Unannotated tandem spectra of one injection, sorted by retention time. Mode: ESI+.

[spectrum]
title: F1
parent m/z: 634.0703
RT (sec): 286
  Ion m/z    Height
  181.862        60
  222.054        60
  233.090        69
  250.177       525
  251.053        58
  251.185        73
  255.240        63
  256.059       111
  265.065        60
  265.117        55
  347.998        54
  387.181        56
  399.074        70
  403.080        60
  407.075       999
  408.078       280
  409.078       348
  410.087        59
  411.059        59
  441.248        80
  499.982        65
  563.385        58

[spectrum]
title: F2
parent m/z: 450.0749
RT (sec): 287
  Ion m/z    Height
  116.985       205
  132.040       165
  134.035       153
  160.043       161
  160.086       999
  169.943       189
  193.093       130
  203.087       138
  225.995       153
  228.016       150
  242.044       185
  271.159       287
  279.069       165
  291.034       189
  301.022       153
  328.245       177
  342.002       208
  397.057       193
  408.083       138
  409.088       228
  425.192       145
  435.153       153

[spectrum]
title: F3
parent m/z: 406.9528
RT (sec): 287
  Ion m/z    Height
  133.030       999
  134.034       358
  166.975       316
  196.987       391
  202.045       433
  232.010       358
  246.049       350
  254.007       300
  255.984       366
  256.053       682
  257.046       300
  258.049       599
  269.053       308
  272.032       491
  307.061       383
  323.097       366
  331.024       350
  349.013       383
  354.039       333
  363.072       450
  376.119       358
  403.052       533

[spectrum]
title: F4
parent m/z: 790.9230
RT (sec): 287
  Ion m/z    Height
  124.972        28
  130.997        32
  133.025        41
  237.913        34
  290.766        31
  324.388        28
  327.773        31
  340.972        39
  387.192        29
  388.023        36
  406.913        30
  407.076       999
  408.079       347
  409.072       330
  410.078        95
  424.897        30
  425.086        34
  427.070        48
  457.176        37
  497.777        29
  604.304        33
  770.394        29

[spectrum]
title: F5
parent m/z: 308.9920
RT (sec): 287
  Ion m/z    Height
  122.002        47
  133.023        81
  156.064        56
  164.102        51
  167.971        53
  168.068       323
  169.074        90
  176.951        65
  183.055       999
  183.085        70
  184.056       255
  193.071        49
  201.135        69
  233.735        58
  252.053       569
  253.053       125
  254.056        93
  265.714        65
  267.039        51
  267.077       741
  268.075       104
  269.090        57

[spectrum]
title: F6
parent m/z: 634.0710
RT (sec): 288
  Ion m/z    Height
  119.957        59
  188.989        55
  191.121        68
  229.084        55
  250.178       548
  251.182       127
  252.174        53
  283.183        55
  304.822        69
  321.041        64
  341.193        64
  354.016        60
  397.073        59
  407.077       999
  407.182        57
  408.082       305
  409.072       181
  410.068        95
  410.119        57
  411.079        99
  428.939        56
  563.362        57

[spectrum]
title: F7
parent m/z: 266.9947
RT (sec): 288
  Ion m/z    Height
  105.037       577
  112.051       577
  118.071       500
  133.031       522
  134.998       333
  138.009       366
  141.059       377
  142.057       166
  149.056       355
  165.000       522
  168.068       500
  178.033       366
  179.086       500
  183.052       999
  191.110       444
  191.184       222
  252.054       400
  253.053       577
  254.036       278

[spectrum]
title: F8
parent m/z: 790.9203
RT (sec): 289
  Ion m/z    Height
  133.027        22
  407.076       999
  408.079       223
  409.075       236
  410.076        58

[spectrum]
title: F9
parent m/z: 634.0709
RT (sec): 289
  Ion m/z    Height
  185.896        61
  222.104        49
  245.989        52
  250.176       605
  251.183       159
  252.185        54
  256.051        80
  270.976        54
  300.122        54
  343.068        52
  349.184        48
  370.934        50
  402.026        71
  406.487        55
  407.076       999
  408.077       285
  409.074       273
  410.071        91
  425.052        49
  443.026        50
  459.058        60
  523.928        67

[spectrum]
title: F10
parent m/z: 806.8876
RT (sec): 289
  Ion m/z    Height
  133.030        97
  156.951        95
  249.165        97
  296.108       115
  331.151        97
  366.714        95
  390.226       117
  400.829       100
  406.451       105
  407.075       204
  408.074       102
  409.078       112
  423.047       999
  424.053       409
  425.049       376
  426.909       107
  477.069       120
  477.130       122
  508.572       125
  521.289       107
  548.002       147
  595.078       120

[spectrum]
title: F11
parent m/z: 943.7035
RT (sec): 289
  Ion m/z    Height
  250.186       234
  320.884       367
  342.871       272
  387.917       209
  404.079       329
  404.860       303
  407.077       999
  408.079       285
  409.072       240
  410.068       228
  423.810       247
  429.067       209
  452.058       272
  456.520       285
  459.053       221
  561.097       221
  581.009       215
  605.043       247
  623.799       259
  727.296       247
  810.131       291
  912.810       234

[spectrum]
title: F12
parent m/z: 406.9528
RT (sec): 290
  Ion m/z    Height
   95.031       111
  105.034       210
  125.141       116
  128.889       141
  133.029       999
  134.048       126
  135.028       138
  163.012       113
  184.045       118
  210.107       123
  243.999       111
  246.052       170
  255.933       111
  256.053       626
  257.054       183
  258.059       141
  278.016       126
  311.070       118
  313.025       121
  348.041       128
  349.033       168
  397.063       244

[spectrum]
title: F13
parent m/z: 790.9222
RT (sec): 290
  Ion m/z    Height
  404.066        20
  405.068        27
  407.076       999
  408.078       222
  409.073       301
  410.076        48

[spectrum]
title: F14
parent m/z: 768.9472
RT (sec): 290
  Ion m/z    Height
  100.115        30
  105.036        27
  106.986        28
  132.047        42
  132.970        30
  133.028       999
  134.032       102
  208.050        27
  216.069        43
  244.055        25
  250.130        26
  256.049       122
  258.051        44
  274.065        35
  276.066        27
  367.076        30
  383.083        25
  385.101        62
  386.085        27
  388.254        33
  407.074        72
  507.100        27

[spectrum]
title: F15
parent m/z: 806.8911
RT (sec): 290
  Ion m/z    Height
  152.065       108
  249.837       108
  305.027        95
  386.065       134
  407.076       147
  408.081        87
  409.078       121
  414.094       102
  417.081       102
  420.800        89
  422.295        97
  423.049       999
  423.294        85
  424.050       264
  424.087        87
  425.046       585
  426.052       163
  427.042       134
  430.090        91
  496.570       108
  508.096        85
  559.000        85

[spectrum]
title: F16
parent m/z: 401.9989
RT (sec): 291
  Ion m/z    Height
   99.116        63
  106.036        71
  127.061        50
  132.959        65
  133.029       999
  134.032       122
  137.059        59
  145.083        54
  147.027        62
  219.971        53
  224.997        53
  256.057       119
  257.060        53
  272.019        52
  290.036       105
  292.011        69
  295.201        69
  332.017        57
  334.087        57
  351.049        50
  373.026        66
  387.083        59

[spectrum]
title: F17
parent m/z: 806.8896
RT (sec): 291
  Ion m/z    Height
  230.916       238
  235.161       207
  272.869       197
  277.097       223
  298.077       223
  407.073       777
  409.074       254
  423.052       999
  424.043       217
  425.048       652
  425.286       233
  429.058       223
  450.873       223
  461.898       233
  477.678       202
  495.134       223
  516.135       202
  521.048       285
  593.132       212
  638.333       285
  681.832       202
  694.230       223

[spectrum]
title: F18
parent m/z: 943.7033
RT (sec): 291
  Ion m/z    Height
  209.989       430
  246.286       333
  284.112       394
  307.982       508
  317.790       438
  383.153       412
  407.077       999
  409.083       350
  414.131       359
  457.226       342
  493.267       368
  511.030       430
  520.949       324
  544.058       403
  560.342       307
  561.205       368
  574.184       324
  574.966       342
  579.044       412
  601.567       368
  703.110       377
  915.939       350

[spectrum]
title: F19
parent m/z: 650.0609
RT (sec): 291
  Ion m/z    Height
  184.093       400
  218.091       433
  218.110       450
  248.108       999
  249.116       375
  251.110       358
  260.102       500
  266.080       366
  267.088       416
  272.087       358
  302.124       450
  303.119       358
  345.878       375
  358.863       391
  407.080       816
  412.868       366
  415.088       375
  423.054       674
  450.150       591
  451.153       391
  502.089       516
  612.862       358

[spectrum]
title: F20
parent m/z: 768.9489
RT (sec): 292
  Ion m/z    Height
  133.028       999
  134.026       222
  222.909       242
  258.058       229
  272.961       209
  309.038       261
  385.100       300
  385.158       268
  407.083       359
  409.063       503
  410.070       268
  427.140       313
  499.234       274
  526.108       202
  542.759       287
  545.744       222
  567.156       261
  607.164       235
  626.386       248
  635.164       255
  666.890       248
  724.309       261

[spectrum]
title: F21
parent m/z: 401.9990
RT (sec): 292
  Ion m/z    Height
  104.890        40
  132.161        67
  133.029       999
  133.083        32
  134.033       161
  150.064        70
  165.824       107
  170.072        89
  180.958       124
  195.877       126
  198.056       129
  199.012        97
  256.059       129
  258.050       113
  274.061       113
  280.927       102
  299.088       115
  300.173        81
  327.045        94
  329.028        89
  330.014       137

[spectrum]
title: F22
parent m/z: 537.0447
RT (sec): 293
  Ion m/z    Height
  112.074       673
  120.079       408
  155.118       438
  166.140       591
  174.054       428
  178.086       999
  183.110       734
  200.136       550
  201.149       520
  204.010       449
  224.081       520
  326.873       408
  338.903       408
  344.861       408
  350.840       500
  358.157       408
  361.243       418
  404.139       530
  404.784       449
  405.036       449
  435.244       418
  534.127       469

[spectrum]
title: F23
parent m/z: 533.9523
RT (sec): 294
  Ion m/z    Height
  121.068       479
  149.976       411
  165.075       361
  178.084       999
  183.071       369
  183.115       395
  192.096       453
  193.110       420
  196.044       428
  207.114       462
  218.101       369
  225.091       445
  225.111       420
  240.106       420
  282.133       453
  304.201       495
  305.217       411
  312.047       378
  355.077       395
  394.138       361
  405.048       655
  454.155       386

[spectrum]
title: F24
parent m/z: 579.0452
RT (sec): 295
  Ion m/z    Height
  124.834       321
  147.027       787
  218.092       576
  221.115       379
  238.085       999
  247.098       481
  249.113       955
  249.155       372
  260.108       583
  262.082       321
  267.085       365
  268.081       452
  303.115       350
  347.004       321
  361.103       350
  372.853       328
  392.114       598
  407.140       831
  409.152       379
  448.982       343
  450.140       795
  451.147       598

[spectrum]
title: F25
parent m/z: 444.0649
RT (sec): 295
  Ion m/z    Height
  128.075       999
  129.081       308
  130.090       264
  142.087       490
  145.067       327
  164.941       327
  170.080       955
  171.078       289
  205.015       308
  219.066       471
  231.052       308
  231.843       320
  236.928       320
  247.062       427
  259.055       320
  259.095       346
  274.130       371
  286.994       352
  315.134       333
  335.037       339
  370.133       333
  375.105       314

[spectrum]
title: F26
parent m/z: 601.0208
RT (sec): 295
  Ion m/z    Height
  143.089       350
  163.004       325
  169.064       319
  197.026       300
  207.998       300
  240.233       300
  293.057       269
  295.978       262
  301.015       237
  316.918       293
  350.084       325
  352.089       999
  353.099       312
  368.363       368
  375.074       237
  416.878       275
  421.838       262
  433.137       293
  439.406       262
  461.125       275
  497.462       306
  520.018       300

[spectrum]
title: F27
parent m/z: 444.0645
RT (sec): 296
  Ion m/z    Height
   96.081       263
  112.074       220
  126.087       172
  128.030       190
  128.071       999
  130.085       357
  142.087       177
  154.084       177
  159.085       177
  170.078       487
  171.089       198
  184.010       207
  191.075       215
  219.060       172
  231.067       220
  272.948       177
  282.892       185
  388.142       323
  389.132       185
  390.151       181
  417.174       198
  423.085       211

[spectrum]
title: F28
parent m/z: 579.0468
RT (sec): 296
  Ion m/z    Height
  121.064       209
  132.086       205
  195.073       209
  217.091       327
  218.096       545
  219.010       262
  238.084       331
  247.099       493
  248.106       244
  249.077       249
  249.115       292
  250.119       270
  261.113       353
  266.086       305
  290.084       227
  303.116       340
  306.022       209
  390.135       249
  407.146       244
  408.137       484
  450.141       999
  458.909       231

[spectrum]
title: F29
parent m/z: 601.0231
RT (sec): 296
  Ion m/z    Height
  102.070       568
  135.046       477
  136.042       385
  146.029       440
  153.016       330
  163.043       376
  167.188       275
  210.113       550
  267.091       431
  306.977       302
  332.880       330
  341.204       458
  352.091       999
  353.081       284
  353.126       532
  385.979       477
  490.142       312
  501.817       321
  523.054       312
  540.054       440
  563.777       302
  586.130       348

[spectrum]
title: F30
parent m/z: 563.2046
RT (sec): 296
  Ion m/z    Height
  173.081       310
  176.216       320
  189.079       349
  228.988       368
  258.964       378
  305.069       330
  314.178       437
  326.279       281
  337.874       378
  364.933       504
  368.764       388
  436.985       320
  469.065       378
  482.654       310
  507.356       320
  525.040       330
  542.179       446
  558.271       534
  560.314       310
  561.106       339
  561.356       999
  561.408       349

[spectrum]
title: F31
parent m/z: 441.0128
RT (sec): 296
  Ion m/z    Height
  107.089       416
  128.071       769
  137.063       398
  142.087       813
  148.054       513
  163.040       362
  170.081       999
  173.055       345
  190.036       539
  190.063       345
  192.041       513
  219.063       672
  231.065       451
  233.117       389
  259.060       362
  260.070       469
  288.174       424
  296.033       362
  307.116       398
  307.835       433
  309.896       327
  330.260       354

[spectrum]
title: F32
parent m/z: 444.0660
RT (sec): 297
  Ion m/z    Height
   96.084       259
  112.078       524
  128.071       999
  129.078       296
  142.086       462
  151.077       278
  152.074       345
  170.082       851
  171.081       296
  175.079       253
  192.017       290
  219.066       278
  227.896       284
  231.063       691
  232.061       278
  233.081       481
  246.089       253
  259.065       450
  274.113       284
  315.127       247
  376.165       278
  388.130       395

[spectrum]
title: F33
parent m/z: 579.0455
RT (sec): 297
  Ion m/z    Height
  122.066       249
  146.025       411
  205.089       299
  218.099       872
  219.101       243
  238.086       421
  239.091       441
  247.092       451
  248.105       852
  249.112       629
  250.114       264
  260.105       852
  263.093       269
  266.078       776
  288.104       431
  292.016       279
  300.101       269
  303.110       375
  407.138       847
  423.151       264
  450.147       902
  451.151       999

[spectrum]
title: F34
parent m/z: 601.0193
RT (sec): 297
  Ion m/z    Height
  107.047       198
  110.073       220
  135.041       389
  136.049       203
  156.948       271
  160.022       192
  194.945       311
  240.079       209
  243.964       231
  308.915       203
  342.131       198
  352.090       999
  352.673       192
  353.094       220
  354.095       209
  371.102       226
  438.826       192
  441.988       203
  443.043       209
  453.146       203
  531.174       214
  599.343       209

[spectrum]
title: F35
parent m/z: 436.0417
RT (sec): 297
  Ion m/z    Height
   96.088       364
  112.076       300
  124.075       314
  126.087       350
  128.069       535
  142.087       999
  161.054       335
  170.083       342
  186.823       335
  188.052       264
  190.028       328
  208.109       257
  218.027       271
  219.030       278
  251.110       257
  279.115       285
  288.175       300
  321.073       307
  341.145       314
  362.174       328
  390.166       250
  433.265       335

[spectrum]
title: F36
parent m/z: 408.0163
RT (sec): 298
  Ion m/z    Height
  107.029       287
  117.069       179
  118.067       412
  123.046       202
  128.070       197
  135.044       394
  143.079       220
  143.096       224
  145.062       202
  188.076       184
  190.027       202
  201.085       202
  217.086       403
  227.089       206
  229.087       999
  237.100       184
  242.912       197
  274.107       488
  309.038       246
  317.123       211
  323.137       233
  362.136       202

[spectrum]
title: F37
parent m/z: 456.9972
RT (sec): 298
  Ion m/z    Height
  130.067       970
  132.081       326
  144.077       427
  145.078       333
  146.077       362
  154.069       355
  158.086       927
  167.039       362
  170.060       319
  171.089       999
  172.098       384
  182.087       333
  183.097       485
  188.064       348
  189.075       362
  190.112       348
  224.054       391
  237.943       319
  266.928       398
  290.114       413
  394.115       384
  411.123       565

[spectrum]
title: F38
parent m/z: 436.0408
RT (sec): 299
  Ion m/z    Height
  100.041       211
  142.089       306
  146.051       206
  158.072       201
  170.083       176
  179.958       191
  183.085       201
  190.032       999
  190.901       276
  191.027       206
  217.105       241
  218.033       216
  251.107       186
  256.876       241
  265.088       191
  278.012       191
  297.933       171
  316.223       181
  324.979       201
  345.100       191
  359.139       191
  390.186       281

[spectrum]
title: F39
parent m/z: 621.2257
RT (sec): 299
  Ion m/z    Height
   99.983       456
  107.964       719
  215.133       683
  236.111       999
  239.099       736
  263.053       438
  273.027       491
  283.062       666
  293.978       596
  299.856       824
  324.151       771
  372.784       543
  378.891       666
  400.865       561
  411.785       473
  413.313       526
  434.870       666
  574.159       473
  579.115       683
  586.539       579
  590.193       561
  619.263       701

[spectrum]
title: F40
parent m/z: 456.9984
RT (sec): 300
  Ion m/z    Height
  108.975       226
  115.054       193
  117.063       240
  118.061       354
  129.079       193
  130.065       863
  131.068       297
  132.081       276
  140.985       197
  143.072       244
  144.079       999
  145.082       261
  158.087       233
  167.050       261
  170.060       462
  171.092       469
  183.066       315
  183.084       279
  190.038       197
  225.053       462
  226.066       344
  411.123       244

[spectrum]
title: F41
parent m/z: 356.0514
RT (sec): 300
  Ion m/z    Height
  115.051       132
  118.066       134
  122.026       119
  144.080       725
  144.176       112
  145.084       175
  154.972       147
  158.057       119
  167.077       109
  168.077       228
  177.062       233
  185.107       999
  195.089       137
  195.977       109
  211.088       165
  229.753       112
  242.967       127
  248.938       112
  253.132       140
  256.107       213
  282.159       624
  310.156       469

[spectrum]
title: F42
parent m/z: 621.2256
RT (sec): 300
  Ion m/z    Height
  144.081       807
  261.017       877
  262.092       807
  267.123       772
  298.937       666
  322.980       947
  324.312       999
  325.736       649
  347.037       754
  374.326       684
  380.159       701
  400.128       684
  404.912       666
  414.994       737
  463.126       649
  472.917       772
  482.741       701
  487.321       807
  513.164       719
  567.038       842
  619.447       666
  619.713       684

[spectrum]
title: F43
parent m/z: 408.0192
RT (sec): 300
  Ion m/z    Height
  107.051       390
  108.867       356
  118.061       322
  123.039       372
  127.063       347
  135.045       694
  145.102       474
  161.056       364
  171.086       288
  173.096       372
  200.089       390
  201.091       406
  216.077       330
  218.089       381
  225.098       339
  229.090       999
  230.880       364
  274.107       982
  285.899       356
  295.741       398
  312.022       381
  341.240       313

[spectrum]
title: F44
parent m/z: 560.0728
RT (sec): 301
  Ion m/z    Height
  254.842       639
  277.936       466
  286.128       400
  306.203       453
  310.155       999
  311.151       440
  311.200       613
  313.166       506
  313.212       333
  321.919       346
  350.877       533
  391.843       293
  394.175       719
  397.175       426
  436.224       533
  439.085       546
  463.302       719
  475.930       346
  496.104       733
  501.093       480
  520.585       466
  526.277       599

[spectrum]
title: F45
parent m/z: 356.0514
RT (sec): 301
  Ion m/z    Height
  115.056        96
  144.080       779
  145.026        53
  145.084        79
  167.070       105
  168.081       106
  182.084        58
  185.108       999
  186.111        97
  187.122        50
  211.087       313
  220.086        52
  228.116        57
  233.081        63
  240.079        64
  241.078        51
  248.103        52
  256.111        58
  282.158       365
  283.166        70
  310.157       198
  311.155        68

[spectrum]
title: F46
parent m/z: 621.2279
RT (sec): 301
  Ion m/z    Height
  121.015       912
  273.165       666
  306.893       754
  319.730       719
  345.234       999
  369.685       772
  374.049       894
  374.088       719
  404.079       807
  430.065       666
  454.108       841
  487.335       684
  489.239       789
  500.988       684
  506.903       736
  510.710       666
  526.272       684
  532.013       719
  568.546       719
  579.226       807
  593.176       701
  607.719       789

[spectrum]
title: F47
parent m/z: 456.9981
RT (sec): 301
  Ion m/z    Height
  118.066       226
  130.066       999
  141.072       303
  143.075       262
  144.080       466
  146.063       366
  153.072       208
  157.084       321
  158.085       434
  159.017       230
  159.092       212
  160.097       203
  170.061       321
  171.093       863
  172.099       208
  182.083       380
  183.064       226
  185.115       203
  188.069       710
  223.798       289
  263.041       240
  269.997       203

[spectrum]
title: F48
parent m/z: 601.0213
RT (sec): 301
  Ion m/z    Height
  117.089        53
  130.062        39
  159.110        49
  194.806        50
  250.121        39
  260.103        42
  266.084        47
  323.019        40
  351.079        45
  351.403        48
  352.023        43
  352.089       999
  353.091       217
  357.090        43
  450.155        45
  481.212        53
  496.126        42
  519.509        53
  526.921        49
  553.831        42
  570.032        45
  599.247        40

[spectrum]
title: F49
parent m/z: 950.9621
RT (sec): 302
  Ion m/z    Height
  109.025       208
  122.059       262
  173.036       267
  234.237       272
  267.078       242
  271.081       208
  281.084       208
  352.092       470
  375.112       257
  450.130       203
  454.139       559
  454.173       267
  455.146       475
  501.090       203
  504.795       203
  520.105       203
  601.203       999
  602.208       311
  602.241       237
  785.247       208
  822.162       228
  824.182       287

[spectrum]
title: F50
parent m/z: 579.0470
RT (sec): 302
  Ion m/z    Height
  121.065        86
  146.023       121
  218.096       573
  219.098        93
  234.090       113
  238.086       402
  239.089        64
  247.099       219
  248.106       999
  249.113       661
  250.117       143
  260.106       609
  261.109       157
  266.081       509
  267.083       126
  288.100       186
  303.111       208
  407.138       542
  408.142       145
  422.149       168
  450.143       849
  451.145       210

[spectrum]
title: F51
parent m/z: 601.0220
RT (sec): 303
  Ion m/z    Height
  121.063        34
  146.023        22
  177.913        23
  213.106        23
  247.087        32
  248.105        57
  260.109        67
  275.152        25
  288.101        54
  297.048        37
  297.083        57
  320.805        22
  325.119        24
  331.857        28
  352.090       999
  353.091       223
  354.095        49
  368.054        32
  386.056        27
  407.143        45
  450.146        33
  500.337        24

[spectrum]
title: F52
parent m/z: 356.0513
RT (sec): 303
  Ion m/z    Height
  117.068        69
  143.071        74
  144.081       999
  145.083        70
  157.080        66
  165.100        67
  168.086        89
  184.093        80
  185.107       810
  186.110       142
  211.086       272
  213.104       104
  218.095        79
  239.075        84
  240.076        74
  248.109       130
  256.103        85
  256.886        62
  260.109        72
  282.157       370
  310.153       321
  311.157       103

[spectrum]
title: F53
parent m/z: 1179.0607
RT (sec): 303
  Ion m/z    Height
  352.089       184
  353.095        26
  450.138        37
  451.147        22
  598.191        30
  600.170        23
  601.206       999
  602.207       494
  603.211        96
  604.207        46

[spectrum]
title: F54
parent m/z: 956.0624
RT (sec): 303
  Ion m/z    Height
  102.070        99
  127.070        97
  205.077        85
  292.087       114
  335.117        93
  352.090       351
  353.093       137
  367.095        99
  407.041        89
  454.116        80
  457.151       110
  509.424        89
  553.124        82
  556.500        82
  598.690        80
  601.123       137
  601.202       999
  602.202       435
  603.217       218
  622.224       154
  647.036        84
  823.183       122

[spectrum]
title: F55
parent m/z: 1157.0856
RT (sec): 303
  Ion m/z    Height
  218.093        29
  248.103        48
  249.115        40
  260.105        54
  266.081        71
  267.084        26
  288.100        28
  303.110        47
  407.136        68
  422.147        58
  423.153        40
  432.127        23
  450.143       999
  451.147       353
  452.147        81
  579.223       122
  580.225        44

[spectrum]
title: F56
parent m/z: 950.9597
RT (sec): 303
  Ion m/z    Height
  179.078       171
  193.096       188
  265.046       171
  343.077       175
  352.095       478
  353.036       188
  368.087       239
  374.068       226
  454.148       243
  470.445       184
  599.703       192
  601.209       999
  602.204       201
  617.177       295
  617.675       243
  619.174       393
  692.212       192
  719.109       205
  744.159       184
  822.179       230
  824.172       243
  860.141       192

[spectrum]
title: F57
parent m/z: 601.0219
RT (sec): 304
  Ion m/z    Height
  238.084        25
  248.102        31
  249.115        43
  260.106        45
  288.098        51
  289.109        30
  297.050        35
  297.081        58
  352.090       999
  353.092       302
  368.051        25
  386.062        33
  407.141        40
  450.139        41
  490.132        21

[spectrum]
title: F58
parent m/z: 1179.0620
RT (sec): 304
  Ion m/z    Height
  352.090       152
  353.091        29
  601.204       999
  602.208       417
  603.210        86

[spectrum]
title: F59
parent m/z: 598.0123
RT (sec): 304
  Ion m/z    Height
  121.065        39
  146.022        45
  218.093        32
  238.088        31
  248.105        44
  260.105       107
  262.090        29
  266.079        42
  288.103        47
  289.109        29
  297.052        45
  297.081        58
  303.108        42
  313.048        36
  315.063        74
  331.060        30
  352.089       999
  353.094       117
  368.054        38
  404.070        48
  407.135        65
  450.151        30

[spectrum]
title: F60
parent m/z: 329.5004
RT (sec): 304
  Ion m/z    Height
   99.111       290
  121.066       999
  144.078       556
  145.063       449
  146.022       473
  184.045       296
  206.087       420
  212.035       307
  217.089       881
  218.093       692
  220.108       325
  233.075       550
  248.102       497
  249.110       301
  259.075       290
  266.077       367
  285.058       438
  286.060       431
  287.070       585
  304.073       502
  315.067       857
  325.076       319

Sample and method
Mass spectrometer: maXis
Study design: Spectral library of NIH Natural Product Library compounds, each acquired as a single pure compound at 10 µM in methanol by LC-MS/MS. There is no biological comparison; the runs serve as reference spectra.
Method: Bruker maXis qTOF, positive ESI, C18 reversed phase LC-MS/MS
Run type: standard
Material: natural product library compound MLS001075556
Project: NIH Natural Products Library
